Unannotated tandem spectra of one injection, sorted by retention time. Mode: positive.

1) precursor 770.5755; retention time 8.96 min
{"mz_values": [113.1306, 123.1177, 184.0744, 185.0808, 203.1776, 260.9239, 336.3313, 468.4192, 627.5408, 629.5466, 630.5499, 631.5663, 632.5843, 687.6215],
 "intensity_values": [57, 109, 999, 107, 67, 85, 55, 58, 127, 309, 115, 76, 67, 52]}

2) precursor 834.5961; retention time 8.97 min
{"mz_values": [98.9829, 184.0745, 185.0793, 185.1061, 223.0129, 389.2026, 431.2522, 463.9154, 577.5275, 651.5342, 652.6035, 653.5487, 776.5882, 778.6222],
 "intensity_values": [47, 999, 52, 57, 48, 47, 47, 47, 75, 191, 141, 72, 136, 67]}

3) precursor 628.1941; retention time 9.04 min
{"mz_values": [223.0642, 225.0431, 267.0003, 281.0537, 285.0094, 299.0648, 300.0652, 303.0258, 355.0723, 356.0708, 359.0271, 371.1029, 372.0996, 373.0835],
 "intensity_values": [506, 482, 142, 213, 401, 718, 146, 197, 999, 400, 129, 199, 213, 169]}

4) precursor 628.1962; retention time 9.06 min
{"mz_values": [167.0547, 223.0638, 225.0449, 281.0507, 285.0118, 299.0634, 300.0650, 303.0196, 355.0711, 356.0703, 357.0737, 359.0323, 371.1039, 372.1075],
 "intensity_values": [132, 471, 406, 121, 453, 526, 139, 170, 999, 472, 235, 244, 142, 113]}

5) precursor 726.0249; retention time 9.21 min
{"mz_values": [157.1042, 175.1431, 184.0745, 233.1711, 331.2077, 337.2791, 339.2866, 389.2502, 390.2691, 447.2948, 505.3344, 587.5466, 621.4209, 690.0381],
 "intensity_values": [274, 197, 797, 244, 238, 999, 747, 246, 354, 268, 281, 186, 366, 194]}

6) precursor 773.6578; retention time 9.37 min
{"mz_values": [109.1033, 124.9995, 184.0739, 185.0752, 629.5504, 630.5540, 631.5681, 632.5626, 633.5790],
 "intensity_values": [41, 44, 999, 109, 79, 94, 112, 111, 93]}

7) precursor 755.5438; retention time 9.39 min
{"mz_values": [184.0742, 367.3148, 371.2313, 389.2498, 447.2878, 570.5295, 694.5133],
 "intensity_values": [999, 53, 43, 45, 87, 52, 64]}

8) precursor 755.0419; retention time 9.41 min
{"mz_values": [135.1136, 146.9813, 184.0735, 185.0730, 363.2842, 389.2522, 447.2975, 505.3468, 548.5507, 563.3820, 570.5238, 571.5333, 621.4348, 679.4650],
 "intensity_values": [47, 61, 999, 41, 42, 73, 59, 71, 47, 58, 103, 42, 48, 65]}

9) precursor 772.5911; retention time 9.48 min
{"mz_values": [157.1043, 184.0742, 185.0757, 329.0804, 629.5460, 630.5516, 631.5679, 632.5671, 633.5760],
 "intensity_values": [41, 999, 90, 46, 164, 121, 67, 59, 50]}

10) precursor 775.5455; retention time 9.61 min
{"mz_values": [157.1200, 175.1329, 184.0745, 233.1726, 291.2142, 389.2505, 447.2900, 564.3807, 621.4259, 631.5690, 634.5845, 679.4642, 680.4597, 737.5091],
 "intensity_values": [75, 120, 999, 75, 109, 139, 128, 83, 101, 73, 64, 58, 86, 71]}

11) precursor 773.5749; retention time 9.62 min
{"mz_values": [117.0928, 157.1238, 175.1306, 184.0742, 233.1737, 291.2168, 447.2904, 505.3326, 506.3397, 621.4277, 629.5518, 631.5643, 679.4612, 737.5115],
 "intensity_values": [135, 81, 109, 999, 51, 57, 93, 150, 57, 75, 122, 60, 103, 71]}

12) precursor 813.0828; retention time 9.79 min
{"mz_values": [99.0833, 157.1237, 175.1346, 184.0749, 233.1770, 390.2506, 447.2917, 448.3193, 505.3347, 561.3568, 563.3694, 621.4206, 679.4554, 680.4573],
 "intensity_values": [122, 99, 182, 999, 146, 136, 280, 99, 142, 157, 110, 150, 95, 106]}

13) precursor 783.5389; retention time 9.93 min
{"mz_values": [115.0758, 117.0897, 184.0738, 203.1318, 279.1859, 359.2040, 417.2470, 475.2963, 533.3290, 591.3684, 592.3737, 649.4081, 707.4560, 763.0101],
 "intensity_values": [59, 64, 999, 83, 49, 56, 61, 48, 127, 96, 55, 59, 69, 51]}

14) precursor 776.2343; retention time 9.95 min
{"mz_values": [167.0582, 223.0647, 281.0533, 285.0089, 299.0629, 300.0634, 355.0712, 356.0691, 357.0689, 359.0297, 360.0340, 371.1017, 374.0885, 429.0917],
 "intensity_values": [126, 322, 132, 199, 619, 150, 999, 332, 194, 408, 130, 340, 109, 184]}

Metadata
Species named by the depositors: Homo sapiens
Mass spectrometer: maXis
Study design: Untargeted LC-MS/MS metabolomics of human breast milk samples from healthy donors, extracted with methanol-water and run in plates alongside solvent blanks. The deposit is a sample collection without an intervention or group comparison.
Tags: breast milk, GNPS, SEED CMI
